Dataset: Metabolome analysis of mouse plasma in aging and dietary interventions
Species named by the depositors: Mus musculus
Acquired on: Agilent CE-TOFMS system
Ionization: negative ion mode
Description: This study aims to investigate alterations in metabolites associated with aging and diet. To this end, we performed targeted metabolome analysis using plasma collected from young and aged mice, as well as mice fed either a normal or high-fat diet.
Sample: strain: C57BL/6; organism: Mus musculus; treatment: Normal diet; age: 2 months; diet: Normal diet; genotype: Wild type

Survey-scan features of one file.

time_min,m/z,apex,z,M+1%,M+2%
4.08,118.388,2.1e3,-,-,-
4.08,118.553,1.8e3,-,-,-
4.09,121.509,1.9e3,-,-,-
4.10,60.994,1.8e4,-,-,-
4.10,121.432,2.1e3,-,-,-
4.12,60.256,5.9e3,-,-,-
4.12,60.482,4.2e3,-,-,-
4.12,92.247,3.3e3,-,-,-
4.13,60.455,4.4e3,-,-,-
4.13,92.219,3.9e3,-,-,-
4.13,92.476,1.9e3,-,-,-
4.14,123.993,2.1e3,-,-,-
4.15,60.184,6.9e3,-,-,-
4.15,61.090,3.2e3,-,-,-
4.16,120.498,4.1e3,-,-,-
4.16,60.827,2.8e3,-,-,-
4.17,92.196,4.0e3,-,-,-
4.18,120.473,4.4e3,-,-,-
4.20,58.967,4.4e3,-,-,-
4.22,61.509,1.8e3,-,-,-
4.23,120.173,7.6e3,-,-,-
4.23,58.843,4.3e3,-,-,-
4.23,60.718,3.5e3,-,-,-
4.24,119.478,2.0e4,-,-,-
4.24,58.772,4.3e3,-,-,-
4.24,123.989,2.1e3,-,-,-
4.25,58.883,4.0e3,-,-,-
4.25,120.811,3.0e3,-,-,-
4.25,106.021,1.9e3,-,-,-
4.25,121.682,1.7e3,-,-,-
4.26,60.998,1.8e4,-,-,-
4.26,120.907,2.7e3,-,-,-
4.26,60.954,2.7e3,-,-,-
4.27,92.247,3.5e3,-,-,-
4.27,60.926,2.6e3,-,-,-
4.28,60.130,8.7e3,-,-,-
4.29,106.025,1.8e3,-,-,-
4.30,59.540,1.9e4,-,-,-
4.30,60.682,3.3e3,-,-,-
4.30,96.969,1.6e3,-,-,-
